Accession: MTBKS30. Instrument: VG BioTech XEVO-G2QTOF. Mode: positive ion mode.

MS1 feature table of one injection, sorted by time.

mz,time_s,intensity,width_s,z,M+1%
153.076,55,1.6e3,2,-,-
307.043,55,8.7e2,1,-,-
263.018,55,1.3e3,2,-,-
105.054,55,6.0e2,1,-,-
203.049,56,1.3e3,3,-,-
193.070,56,1.1e3,2,-,-
225.016,56,8.3e2,2,-,-
217.083,56,1.1e3,3,-,-
186.076,56,1.0e3,3,-,-
123.065,56,7.0e2,2,-,-
490.176,56,6.7e2,1,-,-
285.118,56,6.0e2,1,-,-
99.044,56,8.6e2,3,-,-
269.067,56,5.9e2,1,-,-
204.087,56,1.9e3,3,-,-
186.078,56,8.9e2,2,-,-
187.107,56,8.4e2,3,-,-
398.166,56,8.3e2,2,-,-
441.101,56,7.6e2,3,-,-
69.033,56,7.3e2,2,-,-
115.039,56,1.0e3,2,-,-
295.102,56,9.8e2,3,-,-
285.121,56,7.0e2,2,-,-
234.097,56,7.0e2,2,-,-
272.114,57,1.8e3,3,-,-
163.060,57,1.3e3,4,-,-
85.029,57,1.8e3,3,-,-
442.156,57,1.5e3,2,-,-
224.113,57,1.0e3,3,-,-
265.112,57,8.5e2,1,-,-
543.134,57,2.0e3,3,-,-
137.079,57,1.4e3,2,-,-
215.138,57,9.2e2,2,-,-
238.093,57,7.1e2,1,-,-
100.039,57,2.0e3,3,-,-
345.130,57,1.6e3,2,-,-
97.028,57,1.3e3,3,-,-
368.156,57,1.2e3,2,-,-
424.141,57,6.7e2,2,-,-
129.054,57,6.6e2,3,-,-
